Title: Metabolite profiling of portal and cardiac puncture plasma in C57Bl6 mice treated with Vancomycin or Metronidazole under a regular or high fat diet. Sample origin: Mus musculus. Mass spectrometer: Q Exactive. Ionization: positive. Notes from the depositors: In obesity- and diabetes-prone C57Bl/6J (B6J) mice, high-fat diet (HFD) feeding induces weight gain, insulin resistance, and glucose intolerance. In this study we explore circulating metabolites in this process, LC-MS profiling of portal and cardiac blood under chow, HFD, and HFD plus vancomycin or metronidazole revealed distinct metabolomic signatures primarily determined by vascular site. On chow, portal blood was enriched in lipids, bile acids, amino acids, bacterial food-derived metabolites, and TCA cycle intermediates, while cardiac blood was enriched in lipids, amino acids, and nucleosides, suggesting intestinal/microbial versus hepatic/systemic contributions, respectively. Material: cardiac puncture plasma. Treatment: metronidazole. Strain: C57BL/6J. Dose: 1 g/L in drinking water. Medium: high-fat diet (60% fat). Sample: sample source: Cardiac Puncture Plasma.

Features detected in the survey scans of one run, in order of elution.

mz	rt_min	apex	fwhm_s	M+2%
373.183	1.84	9.9e5	5	-
211.132	1.84	9.3e5	6	-
331.209	1.84	7.5e5	4	-
78.802	1.84	7.3e5	3	-
208.168	1.84	6.9e5	4	-
240.121	1.84	2.7e5	3	-
391.193	1.84	2.2e5	3	-
344.225	1.84	2.2e5	8	-
193.158	1.84	2.1e5	4	-
313.198	1.85	2.1e6	7	83
295.149	1.85	1.9e6	3	-
462.275	1.85	6.4e5	3	-
529.334	1.85	6.3e5	3	-
480.277	1.85	4.6e5	3	-
547.345	1.85	3.6e5	3	-
371.180	1.85	3.3e5	3	-
143.069	1.85	3.0e5	2	-
191.142	1.85	2.9e5	3	-
277.141	1.85	2.6e5	4	-
413.175	1.85	2.3e5	3	-
348.199	1.85	2.1e5	4	-
258.131	1.85	2.0e5	5	-
169.121	1.85	1.9e5	2	-
318.225	1.85	2.7e6	3	-
231.157	1.85	2.1e6	4	-
151.074	1.85	1.2e6	2	-
361.219	1.85	4.6e5	4	-
151.111	1.85	3.8e5	2	-
420.220	1.85	2.8e5	2	-
218.116	1.85	2.4e5	4	-
478.194	1.86	1.5e6	3	-
248.184	1.86	5.7e5	4	-
515.318	1.86	3.2e5	2	-
132.530	1.86	3.1e5	5	-
374.186	1.86	2.4e5	3	-
285.121	1.86	2.3e5	8	-
447.292	1.86	2.3e5	3	-
494.293	1.86	2.2e5	4	-
140.995	1.86	2.1e5	6	-
253.142	1.86	1.1e6	10	-
359.167	1.86	6.6e5	3	-
133.100	1.86	3.1e5	2	-
73.264	1.86	2.8e5	2	-
391.266	1.86	2.1e5	2	-
188.127	1.87	2.0e6	3	-
242.137	1.87	1.3e6	5	-
197.116	1.87	1.1e6	3	-
364.266	1.87	7.3e5	3	-
394.204	1.87	6.4e5	3	-
157.121	1.87	4.7e5	5	-
380.189	1.87	4.5e5	2	-
317.193	1.87	4.4e5	3	-
196.125	1.87	2.1e5	5	-
633.250	1.87	2.1e5	5	-
341.191	1.87	2.0e6	2	-
299.183	1.87	1.3e6	8	-
374.140	1.87	1.2e6	3	-
192.137	1.87	8.9e5	3	-
243.194	1.87	6.8e5	4	-
378.355	1.87	5.9e5	3	-
442.203	1.87	5.4e5	2	-
250.163	1.87	5.3e5	3	-
345.151	1.87	4.4e5	2	-
282.028	1.87	4.1e5	3	-
429.282	1.87	3.6e5	3	-
154.093	1.87	2.5e5	2	-
240.085	1.87	2.3e5	2	-
265.998	1.87	2.2e5	2	-
657.249	1.87	1.9e5	2	-
406.204	1.87	1.8e5	1	-
304.209	1.87	1.3e6	3	-
239.126	1.87	1.1e6	8	-
191.163	1.87	6.4e5	2	-
179.106	1.87	5.9e5	3	-
163.074	1.87	5.7e5	2	-
129.054	1.87	4.5e5	2	-
214.106	1.87	4.0e5	3	-
111.043	1.87	4.0e5	3	-
347.204	1.87	3.5e5	5	-
205.121	1.87	2.7e5	2	-
75.176	1.87	2.6e5	2	-
176.070	1.87	2.1e5	1	-
279.017	1.88	1.9e6	4	-
155.106	1.88	1.3e6	14	-
364.339	1.88	9.6e5	3	-
501.303	1.88	8.4e5	3	-
354.333	1.88	4.2e5	2	-
93.069	1.88	3.4e5	3	-
237.991	1.88	3.1e5	4	-
174.083	1.88	3.0e5	2	-
309.166	1.88	1.9e5	6	-
244.153	1.88	1.2e6	5	-
190.106	1.88	1.1e6	2	-
333.297	1.88	4.1e5	2	-
519.313	1.88	3.9e5	3	-
307.199	1.88	3.9e5	2	-
115.038	1.88	3.8e5	2	-
347.313	1.88	3.8e5	2	-
220.059	1.88	3.3e5	2	-
95.049	1.88	2.9e5	5	-
332.240	1.88	2.9e5	2	-
494.189	1.88	2.8e5	5	-
343.149	1.88	2.5e5	2	-
300.186	1.88	2.4e5	4	-
431.312	1.88	2.2e5	2	-
343.126	1.88	2.2e5	6	-
311.219	1.88	2.0e5	5	-
221.077	1.88	1.9e5	2	-
350.324	1.89	8.1e5	3	-
71.794	1.89	5.4e5	2	-
181.085	1.89	4.4e5	8	-
251.162	1.89	4.3e5	3	-
123.043	1.89	3.1e5	2	-
536.339	1.89	2.9e5	4	-
323.083	1.89	2.5e5	1	-
272.147	1.89	2.4e5	3	-
100.075	1.89	7.0e5	3	-
310.059	1.89	6.2e5	4	-
211.095	1.89	5.1e5	4	-
224.090	1.89	4.3e5	3	-
333.188	1.89	3.2e5	3	-
217.142	1.89	2.6e5	3	-
469.276	1.89	2.4e5	3	-
203.103	1.89	2.3e5	2	-
285.167	1.90	2.5e6	3	54
141.054	1.90	2.4e6	4	-
113.059	1.90	1.5e6	5	-
256.116	1.90	8.4e5	3	-
137.095	1.90	8.0e5	11	-
149.059	1.90	7.0e5	3	-
358.145	1.90	5.5e5	3	-
71.085	1.90	4.2e5	2	-
427.229	1.90	3.2e5	3	-
344.277	1.90	2.6e5	1	-
455.260	1.90	2.4e5	3	-
452.246	1.90	2.4e5	2	-
405.209	1.90	2.2e5	2	-
361.173	1.90	2.4e6	2	-
158.153	1.90	1.9e6	2	13
325.115	1.90	1.2e6	5	-
319.282	1.90	1.1e6	2	-
267.118	1.90	8.2e5	2	-
249.204	1.90	7.0e5	2	-
260.148	1.90	6.9e5	2	-
352.318	1.90	6.7e5	2	-
459.256	1.90	6.5e5	4	-
261.204	1.90	6.3e5	3	-
121.064	1.90	6.2e5	3	-
165.090	1.90	5.2e5	6	-
413.213	1.90	4.5e5	3	-
415.266	1.90	4.3e5	3	-
487.287	1.90	3.7e5	4	-
385.183	1.90	3.7e5	2	-
483.292	1.90	3.5e5	2	-
376.209	1.90	3.3e5	2	-
299.136	1.90	3.2e5	1	-
433.276	1.90	3.0e5	1	-
440.309	1.90	3.0e5	3	-
70.010	1.90	2.6e5	2	-
541.295	1.90	2.5e5	1	-
502.306	1.90	2.5e5	3	-
419.261	1.90	2.3e5	1	-
259.207	1.90	2.2e5	2	-
376.230	1.90	2.2e5	1	-
320.204	1.90	1.9e5	2	-
232.153	1.91	2.3e6	2	-
225.111	1.91	1.9e6	5	-
336.308	1.91	1.9e6	2	-
209.077	1.91	1.8e6	2	-
118.064	1.91	9.9e5	6	-
441.245	1.91	8.7e5	2	-
359.203	1.91	7.0e5	3	-
445.240	1.91	5.7e5	7	-
401.250	1.91	5.5e5	2	-
473.271	1.91	4.7e5	3	-
393.162	1.91	4.4e5	1	-
258.205	1.91	4.0e5	3	-
371.121	1.91	4.0e5	2	-
399.198	1.91	3.9e5	2	-
297.203	1.91	3.9e5	2	-
431.203	1.91	3.5e5	6	-
235.131	1.91	3.4e5	5	-
74.096	1.91	3.3e5	4	-
207.100	1.91	3.3e5	2	-
295.012	1.91	3.1e5	1	-
249.147	1.91	2.7e5	2	-
95.085	1.91	2.2e6	3	-
105.069	1.91	1.1e6	2	-
133.064	1.91	8.3e5	2	-
346.165	1.91	6.9e5	2	-
258.168	1.91	6.6e5	2	-
431.224	1.91	4.4e5	4	-
403.193	1.91	3.1e5	2	-
229.132	1.91	2.9e5	4	-
83.060	1.91	2.5e5	1	-
229.106	1.91	2.4e5	3	-
265.178	1.91	2.3e5	2	-
403.147	1.91	2.2e5	1	-
81.069	1.91	1.2e6	2	-
237.147	1.91	1.1e6	2	-
